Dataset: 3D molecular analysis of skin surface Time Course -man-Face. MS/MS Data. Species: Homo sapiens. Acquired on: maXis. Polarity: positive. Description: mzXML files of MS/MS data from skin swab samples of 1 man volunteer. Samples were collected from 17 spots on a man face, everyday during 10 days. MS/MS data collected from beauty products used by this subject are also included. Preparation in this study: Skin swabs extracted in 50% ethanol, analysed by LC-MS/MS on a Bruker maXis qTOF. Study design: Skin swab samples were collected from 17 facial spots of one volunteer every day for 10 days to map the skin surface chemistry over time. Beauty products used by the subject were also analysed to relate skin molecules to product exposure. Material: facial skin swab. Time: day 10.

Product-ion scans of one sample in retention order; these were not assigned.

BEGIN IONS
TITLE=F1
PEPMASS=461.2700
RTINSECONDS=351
103.0583 26
149.0630 22
267.1511 23
287.1509 36
317.2070 27
319.1916 29
337.1379 32
379.1353 28
397.1676 22
416.1721 27
451.7535 24
453.1505 32
458.2958 24
458.5259 22
459.2519 100
459.2990 25
459.3872 27
459.7683 54
END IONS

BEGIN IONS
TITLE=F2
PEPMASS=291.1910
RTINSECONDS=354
122.9394 9
125.1316 9
163.1111 8
172.7956 7
220.9470 10
221.1334 11
226.9095 7
228.8745 8
235.1985 12
238.1410 12
239.1926 8
247.8044 9
253.2195 9
269.9203 10
273.1703 8
276.2032 9
289.2219 8
291.1924 100
END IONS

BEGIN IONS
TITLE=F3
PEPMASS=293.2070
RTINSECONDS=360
101.0197 10
132.0233 17
158.9664 13
177.1260 14
178.8759 11
182.2269 14
208.8799 10
235.2082 9
247.0967 11
273.1900 9
274.8670 9
275.1575 9
275.1960 47
276.2035 21
286.8204 10
291.1512 13
291.1932 29
293.2068 100
END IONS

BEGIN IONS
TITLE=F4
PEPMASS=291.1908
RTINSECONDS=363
97.1056 11
109.0469 5
125.0604 8
130.0754 6
144.1328 7
161.1875 5
164.1524 7
220.9293 6
227.0895 7
232.1531 6
233.0927 14
234.0950 6
237.2144 8
264.1475 6
270.9448 7
275.1973 5
289.1524 16
291.1944 100
END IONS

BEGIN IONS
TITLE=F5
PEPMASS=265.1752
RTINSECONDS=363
95.0843 22
154.9471 37
161.1360 46
191.0249 26
207.2097 26
222.1854 22
223.2042 34
246.2030 30
249.2258 27
263.1360 41
263.1586 26
263.2393 37
265.1766 100
END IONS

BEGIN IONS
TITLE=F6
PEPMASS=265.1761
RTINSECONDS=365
95.0849 20
97.1017 18
105.0684 17
107.0484 9
109.1009 17
119.0840 20
147.1281 20
151.1553 23
154.0961 14
155.1107 26
194.1654 18
207.2097 18
221.1868 8
231.2135 16
249.2227 15
263.1203 36
263.1573 16
265.1760 100
END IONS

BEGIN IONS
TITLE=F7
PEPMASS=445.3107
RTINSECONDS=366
185.0428 8
217.8752 6
260.9388 9
261.1157 9
303.6721 10
304.1613 10
307.1817 6
312.3415 10
366.2035 7
379.2598 8
380.6719 8
387.1220 8
392.0914 11
410.7563 12
412.7757 7
443.2520 7
443.2932 24
445.3113 100
END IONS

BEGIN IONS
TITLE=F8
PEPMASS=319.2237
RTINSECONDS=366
95.9772 20
99.9007 63
107.8923 38
123.0830 35
143.0072 57
168.9297 40
271.2234 62
273.1871 53
277.2052 43
295.1384 47
299.1663 53
300.2033 58
301.2173 58
301.3113 66
303.1902 32
317.2002 100
END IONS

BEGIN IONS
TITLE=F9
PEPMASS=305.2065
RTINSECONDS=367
109.0656 65
117.0684 49
180.1722 49
195.0734 49
219.1767 100
220.0694 26
239.0881 43
261.1414 35
287.2051 25
289.2156 34
303.1867 33
303.2110 25
END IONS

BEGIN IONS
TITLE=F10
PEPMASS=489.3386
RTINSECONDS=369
117.0488 4
121.0970 5
131.0896 4
146.8406 6
180.1158 4
236.1608 4
263.0841 4
265.1607 4
287.0665 4
289.2186 5
291.2224 4
399.1628 4
406.1742 4
411.1794 5
419.1984 5
487.2950 4
487.3845 6
489.3395 100
END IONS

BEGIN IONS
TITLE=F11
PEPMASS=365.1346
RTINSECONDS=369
130.0684 7
151.9564 5
165.0920 7
195.1705 7
245.1950 7
270.0247 5
282.9605 6
297.1039 6
299.1624 6
324.3110 7
345.1996 5
347.2550 5
349.1379 5
349.2458 6
353.1996 6
363.2079 4
363.2484 9
365.1364 100
END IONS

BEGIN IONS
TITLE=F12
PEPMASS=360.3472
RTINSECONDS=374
109.0862 67
111.0784 54
192.1294 74
197.0769 74
220.9290 63
221.1006 67
226.9502 100
321.1501 70
323.3796 52
324.3276 96
343.2720 15
355.8452 19
358.1843 63
358.2935 65
END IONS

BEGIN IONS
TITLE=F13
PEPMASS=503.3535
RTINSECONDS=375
109.1028 10
112.0917 11
227.2001 10
231.1773 13
235.1341 10
259.1634 9
293.2194 12
294.2393 11
303.1411 11
331.2145 10
339.1323 10
395.0678 11
460.0526 13
464.1727 12
483.2273 11
500.2781 14
501.2932 19
503.3561 100
END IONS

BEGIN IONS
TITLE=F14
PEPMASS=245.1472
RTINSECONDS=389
106.8732 20
109.0986 21
123.1136 15
125.0981 13
134.9713 11
135.0707 18
136.0765 25
143.8508 13
149.1358 15
160.1353 12
183.1844 16
184.1791 35
189.1669 14
202.1890 18
203.1923 19
243.1175 12
245.1470 100
END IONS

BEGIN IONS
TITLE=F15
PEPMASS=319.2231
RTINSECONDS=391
91.0561 11
92.9672 13
127.1142 15
141.1259 10
143.1833 9
146.0795 13
246.2247 15
260.9868 14
261.1894 9
267.3073 11
273.2164 10
281.1274 10
281.2157 15
301.2141 100
302.2179 34
303.2371 29
317.2089 41
319.2238 86
END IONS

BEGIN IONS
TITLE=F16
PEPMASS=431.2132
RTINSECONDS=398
135.0478 7
158.9565 7
226.9533 12
251.1587 8
261.9138 7
295.1623 6
319.2238 11
325.3336 7
344.2207 6
345.2259 6
363.2575 9
380.2459 15
380.7403 8
383.2741 6
388.1680 6
413.2973 7
429.3186 21
431.2163 100
END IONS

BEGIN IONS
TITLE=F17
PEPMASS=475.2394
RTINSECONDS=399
107.9625 7
123.1204 9
289.1511 9
319.2238 8
385.2950 8
409.6798 8
424.2696 9
424.7601 11
425.2704 9
425.4305 13
425.7713 8
444.2667 11
446.5360 8
472.2611 8
472.7500 10
473.2931 17
473.3431 30
475.2416 100
END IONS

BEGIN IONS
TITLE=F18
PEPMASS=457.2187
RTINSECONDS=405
118.1173 4
139.1091 4
142.9373 10
144.9390 5
175.0869 4
183.2114 3
187.1712 5
194.7952 3
210.1852 3
227.2001 8
228.1972 3
290.8794 3
377.2617 3
420.9386 3
430.4531 3
454.2169 4
455.3086 9
457.2204 100
END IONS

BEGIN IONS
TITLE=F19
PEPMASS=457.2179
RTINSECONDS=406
104.9296 16
119.0882 12
133.1026 12
153.0919 14
181.0438 13
199.1443 13
222.1822 12
223.1028 13
227.1941 13
265.1444 15
377.3279 27
379.3095 12
409.1921 14
415.0993 14
453.7818 12
454.7885 22
455.3142 35
457.2192 100
END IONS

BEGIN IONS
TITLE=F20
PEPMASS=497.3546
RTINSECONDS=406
183.1171 20
226.9488 20
232.1316 17
253.1717 20
259.1795 17
271.1636 100
271.1967 18
272.1645 27
371.2898 17
385.1779 24
431.2835 18
444.2548 20
489.9974 17
494.3105 22
494.7892 17
495.2966 22
495.3397 27
497.3594 99
END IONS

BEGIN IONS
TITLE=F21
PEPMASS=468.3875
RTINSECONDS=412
107.0854 10
153.1857 10
195.0455 13
195.1262 9
214.2271 9
219.1284 11
255.2282 9
257.2465 18
283.1784 17
370.3474 13
431.7802 11
451.3628 100
452.3675 25
453.3688 16
454.3422 9
465.7679 13
466.2781 20
468.3911 43
END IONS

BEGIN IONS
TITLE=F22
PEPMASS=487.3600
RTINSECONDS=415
86.0835 5
125.1004 5
127.8805 5
215.1777 5
268.0530 10
321.2110 7
356.6794 7
359.2249 6
391.2324 5
394.2656 6
407.4831 6
422.1566 5
433.2079 5
453.2947 5
453.7058 6
484.4185 6
485.3319 6
487.3588 100
END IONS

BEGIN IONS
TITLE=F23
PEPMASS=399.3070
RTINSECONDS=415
111.0449 5
123.0740 8
126.0952 6
181.8563 6
243.1798 6
267.1902 6
275.1938 7
300.9173 10
317.2106 6
329.2401 5
347.1921 5
374.2682 7
377.1577 5
383.3830 6
391.8428 6
395.3412 5
397.2958 14
399.3107 100
END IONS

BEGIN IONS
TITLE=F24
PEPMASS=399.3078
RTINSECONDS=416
199.0686 6
217.1998 10
223.9269 10
224.2549 6
225.9450 5
301.1349 5
309.1660 9
339.2133 5
355.2787 6
357.1268 5
359.1532 8
364.3279 7
379.3214 7
381.3048 6
386.0102 7
397.2701 12
397.2961 6
399.3068 100
END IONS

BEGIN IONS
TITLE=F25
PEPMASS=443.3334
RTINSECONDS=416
153.0896 6
236.2588 6
255.1645 5
255.2313 5
275.1609 7
303.2003 7
313.2599 6
327.1812 6
329.1928 6
354.2104 5
371.1635 6
398.2512 5
409.2689 8
409.7643 5
415.1848 5
441.2884 7
441.3393 12
443.3346 100
END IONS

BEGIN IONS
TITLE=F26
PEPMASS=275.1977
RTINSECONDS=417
118.0803 18
186.1406 10
189.1286 16
208.1042 11
208.2621 14
245.1918 2
273.1718 26
275.1938 100
END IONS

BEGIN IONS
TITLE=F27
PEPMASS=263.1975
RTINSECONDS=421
180.9850 3
188.9317 23
222.1777 11
241.1155 14
261.1119 17
261.1507 15
263.1983 100
END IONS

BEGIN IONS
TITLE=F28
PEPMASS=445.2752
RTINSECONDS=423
117.0575 8
125.8562 9
198.9142 7
199.1950 8
256.2338 7
258.1681 8
302.7568 9
363.1094 7
383.3245 7
396.1132 7
414.7671 14
442.3948 18
442.7713 8
443.2491 8
443.3322 73
443.3916 17
443.7434 8
445.2786 100
END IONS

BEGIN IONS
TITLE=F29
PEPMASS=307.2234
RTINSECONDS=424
131.0942 6
164.8901 4
168.0641 4
177.1420 4
182.0228 5
213.1534 6
221.1481 5
222.1556 5
256.9671 4
264.1988 5
267.1935 6
269.1849 4
274.9826 6
290.8966 4
305.1268 9
305.1803 4
305.2502 5
307.2238 100
END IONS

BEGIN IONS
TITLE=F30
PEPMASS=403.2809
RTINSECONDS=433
137.1349 32
167.7906 37
192.2094 33
229.0820 40
229.2116 29
263.2292 28
286.1768 33
289.1576 29
291.2325 36
295.0354 44
335.2583 36
362.2942 40
371.2859 31
371.8115 33
400.3076 77
401.1995 30
401.3127 48
403.2816 100
END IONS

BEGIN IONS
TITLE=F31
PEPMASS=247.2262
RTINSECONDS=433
135.0521 15
149.0993 16
179.0409 6
185.1264 17
189.0191 15
212.2070 13
229.2160 100
230.1134 15
END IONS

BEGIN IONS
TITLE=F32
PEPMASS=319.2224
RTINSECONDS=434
107.0462 9
145.9904 7
216.0924 3
248.2806 11
255.2311 13
256.2194 8
263.1970 6
272.9071 9
275.2267 6
277.2147 6
283.2618 10
316.2045 6
317.1953 6
317.2235 6
317.2352 4
317.2469 6
319.2229 100
END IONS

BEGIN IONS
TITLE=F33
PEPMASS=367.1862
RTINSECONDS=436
109.0987 13
121.0948 12
134.0687 12
145.1044 14
160.8338 14
189.1560 15
205.1945 11
217.1939 13
261.2568 13
273.2590 14
309.2008 12
336.9149 13
338.3302 12
340.1227 14
344.2130 13
365.1325 13
365.2646 42
367.1888 100
END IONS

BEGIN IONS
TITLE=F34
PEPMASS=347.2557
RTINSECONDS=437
189.1451 7
216.1334 8
235.1343 5
236.0263 4
251.2280 4
254.9388 1
254.9769 2
273.8879 6
275.1245 6
296.9016 6
305.1685 5
307.2198 5
315.1968 6
319.1845 7
329.3701 4
331.2945 6
345.2420 9
347.2533 100
END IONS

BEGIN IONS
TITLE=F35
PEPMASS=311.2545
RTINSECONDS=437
168.8908 22
245.0985 22
249.2225 25
263.7980 9
271.1543 12
275.2830 23
309.1153 23
309.2359 24
311.2529 100
END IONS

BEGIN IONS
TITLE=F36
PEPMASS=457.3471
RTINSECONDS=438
96.1137 13
120.0589 13
123.1137 32
158.1043 29
204.2093 16
207.9292 15
265.1931 27
305.2310 18
308.2567 23
308.9804 15
313.2105 19
340.7140 24
346.2506 20
398.2034 17
399.3163 17
414.1430 23
455.3032 17
457.3487 100
END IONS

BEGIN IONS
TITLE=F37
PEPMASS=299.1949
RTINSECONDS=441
139.1490 6
182.2348 5
205.2202 5
214.1948 5
217.1898 5
219.2101 8
220.2125 6
235.2007 6
237.2214 8
238.2239 10
244.1832 5
253.2209 8
256.2361 7
279.1234 5
283.2599 7
284.2677 9
297.2374 5
299.1951 100
END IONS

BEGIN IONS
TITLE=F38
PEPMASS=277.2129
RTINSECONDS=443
104.1015 13
121.0400 14
139.1491 21
173.1384 21
190.9835 11
219.0841 18
219.2078 12
231.1684 7
244.9614 2
275.1046 14
275.1294 18
275.1674 3
275.1905 11
277.2137 100
END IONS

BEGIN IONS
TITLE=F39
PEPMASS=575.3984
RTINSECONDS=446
135.1631 8
180.8000 11
261.1857 8
297.2236 9
298.2573 8
299.1945 64
300.1967 21
301.2041 10
307.2576 8
324.2710 8
352.1413 11
359.2694 9
399.2242 9
426.1606 9
445.3330 8
567.4420 9
573.3817 16
575.3961 100
END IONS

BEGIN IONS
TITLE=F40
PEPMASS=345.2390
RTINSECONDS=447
154.1700 3
163.0775 2
181.9582 3
205.2516 2
221.1539 3
268.2647 3
273.1833 3
294.9329 3
297.3166 3
298.7460 2
299.1955 3
302.2151 6
303.2383 4
324.2500 2
337.9679 3
340.9344 3
343.2121 2
345.2389 100
END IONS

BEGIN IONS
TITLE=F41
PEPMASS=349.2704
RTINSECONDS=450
92.0444 5
154.9841 4
163.0118 6
195.0982 4
209.9228 5
218.1805 6
250.2131 4
283.1011 4
283.2652 5
307.2301 4
333.2789 4
335.2876 4
335.7542 6
346.2358 5
347.1808 4
347.2545 11
347.2921 4
349.2703 100
END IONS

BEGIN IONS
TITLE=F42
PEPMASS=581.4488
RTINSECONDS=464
94.0199 8
199.1726 8
226.9485 7
229.8994 7
245.1173 7
297.2449 8
313.2117 100
314.2144 7
340.0901 6
347.2479 8
449.1897 9
469.3203 6
514.2534 7
514.3715 7
578.8790 8
579.3627 7
579.3773 7
579.4178 14
END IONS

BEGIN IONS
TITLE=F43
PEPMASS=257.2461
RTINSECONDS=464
95.0785 21
109.1030 18
117.0855 12
123.1116 17
144.9871 11
149.1311 13
163.1492 16
187.1605 11
196.1757 11
205.1947 14
214.1077 13
220.2081 15
221.2341 13
224.2014 15
237.2205 26
238.0458 19
255.2028 16
257.2464 100
END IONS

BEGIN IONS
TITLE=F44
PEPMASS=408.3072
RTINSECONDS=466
99.9423 29
166.1191 24
192.1377 24
206.1765 28
218.1894 28
221.1759 32
222.1792 63
236.1627 100
237.1621 28
248.1647 28
250.1783 59
251.1911 30
266.1747 42
267.1853 33
347.2551 24
362.2932 37
371.4511 28
405.2924 27
END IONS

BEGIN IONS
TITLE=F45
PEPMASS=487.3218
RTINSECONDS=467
149.1261 32
217.9543 17
229.1544 23
259.1668 21
269.1947 21
275.2433 16
310.9217 17
331.2510 26
347.2588 45
350.2099 16
373.7061 20
451.2798 16
456.3210 19
471.3487 30
484.3780 20
485.3419 30
485.3933 37
487.3200 100
END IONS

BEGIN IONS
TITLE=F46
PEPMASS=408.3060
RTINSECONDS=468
156.1411 56
175.0977 48
180.8246 56
206.1510 47
220.1640 46
221.1779 91
222.1797 91
236.1540 41
250.1801 100
251.1814 68
266.1684 74
347.2517 68
378.2526 46
381.2818 47
389.3414 42
394.4160 92
405.2005 46
406.3293 79
END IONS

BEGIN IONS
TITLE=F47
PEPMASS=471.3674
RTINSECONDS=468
205.1577 11
221.1424 10
245.2015 11
247.1407 12
257.2513 12
275.2601 11
281.1758 12
301.2491 11
340.2810 14
343.1360 11
373.3680 13
404.1675 12
406.2950 11
407.2785 14
468.3594 11
469.2859 11
469.3161 19
471.3683 100
END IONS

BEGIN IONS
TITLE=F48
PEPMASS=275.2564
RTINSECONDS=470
119.0948 17
131.1079 25
169.8959 13
232.1410 19
257.2494 100
257.9828 7
258.2551 18
259.2247 21
260.2639 20
272.7529 15
273.2494 17
END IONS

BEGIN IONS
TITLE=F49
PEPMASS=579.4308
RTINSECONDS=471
127.0490 13
211.8100 14
215.0521 14
227.1072 12
272.0398 13
283.3021 14
301.2116 39
302.2199 17
325.2138 21
373.7483 14
483.8051 13
512.3589 13
513.3401 23
541.4489 13
575.8942 13
576.4006 22
577.3830 21
579.4317 100
END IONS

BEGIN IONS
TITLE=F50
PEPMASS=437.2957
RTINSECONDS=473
126.0594 2
131.0030 2
213.0428 2
214.1220 2
243.1703 2
302.2132 2
323.2401 2
326.2133 2
327.2350 2
369.1911 2
370.1976 2
399.0934 2
406.0618 3
410.3322 2
428.3950 2
429.8504 2
429.9041 2
437.2977 100
END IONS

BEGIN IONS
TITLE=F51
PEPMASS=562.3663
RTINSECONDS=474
202.8435 9
226.9602 10
232.1225 13
235.1311 15
259.1314 13
268.0724 10
472.1006 13
541.9885 14
542.9688 13
559.1281 15
559.3315 11
559.4174 64
559.8903 10
560.1086 17
560.1552 11
560.4225 36
560.4759 14
562.3694 100
END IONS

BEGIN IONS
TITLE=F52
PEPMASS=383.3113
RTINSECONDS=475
130.1366 3
139.1162 4
143.0475 3
209.2198 4
259.2437 3
278.7578 4
281.3258 4
315.2215 3
317.1963 4
322.3194 4
324.9134 3
336.1154 3
338.3468 12
339.3304 3
343.0804 3
349.2719 3
381.2920 5
383.3140 100
END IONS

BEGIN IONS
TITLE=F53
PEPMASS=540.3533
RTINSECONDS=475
177.1181 19
244.1739 22
254.1418 18
261.1765 17
283.2653 16
290.7607 17
307.2616 20
352.2763 16
355.2599 21
430.2798 18
437.3435 17
503.3350 18
503.8397 16
529.3649 16
530.3545 27
538.3967 28
538.8494 16
540.3553 100
END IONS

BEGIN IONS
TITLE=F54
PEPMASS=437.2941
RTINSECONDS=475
161.9109 4
188.0054 1
211.1097 8
216.9212 7
304.0152 3
327.2327 5
328.2151 7
329.1714 5
371.1711 7
380.2561 7
382.3159 8
396.1884 8
401.0323 8
410.4009 9
429.7351 4
435.2981 8
435.3729 6
437.2955 100
END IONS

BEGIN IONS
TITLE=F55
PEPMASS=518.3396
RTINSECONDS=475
147.0869 7
226.9453 8
243.1518 9
282.1409 9
349.8486 9
362.3436 8
368.8166 7
381.2931 6
453.1583 5
453.9728 6
475.3193 6
493.6877 6
501.4034 6
515.3955 41
515.8701 9
516.3373 15
516.3975 30
518.3420 100
END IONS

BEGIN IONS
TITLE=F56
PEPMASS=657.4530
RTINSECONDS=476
146.1011 21
173.0781 18
191.1293 19
192.1239 22
257.1522 21
327.2243 34
375.2054 24
377.2341 30
428.2881 21
459.2464 23
501.3239 19
524.8224 18
537.3304 20
590.7765 20
606.3826 22
611.9088 18
620.9120 26
657.4507 100
END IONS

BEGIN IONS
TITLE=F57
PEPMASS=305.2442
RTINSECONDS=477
177.1659 18
213.0054 21
239.0941 14
256.3073 15
271.0005 16
285.2756 22
289.1376 19
303.1243 18
305.2440 100
END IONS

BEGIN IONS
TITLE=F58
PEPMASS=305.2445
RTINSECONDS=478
117.1049 7
157.0975 14
172.2230 1
187.1142 8
210.1017 8
237.1744 8
263.2263 11
268.8781 11
290.2520 9
295.1724 8
303.1761 14
303.2454 10
305.2476 100
END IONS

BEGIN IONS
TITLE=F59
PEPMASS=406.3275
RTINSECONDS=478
127.1163 16
196.1282 14
238.2484 9
247.7668 10
250.1818 10
273.7661 11
277.0791 10
308.6728 12
321.2119 11
339.2358 11
360.3235 56
362.3021 9
366.2908 11
367.2055 12
387.2430 9
403.3195 11
404.2754 13
406.3285 100
END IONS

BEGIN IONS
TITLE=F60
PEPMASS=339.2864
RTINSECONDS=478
128.9835 5
154.9297 6
205.7624 6
206.1937 6
268.2682 5
277.2613 8
293.2879 6
302.1443 6
302.7015 5
303.3147 6
304.3208 6
322.2999 6
324.3219 9
329.9736 5
336.1812 9
337.0997 6
337.2637 8
339.2882 100
END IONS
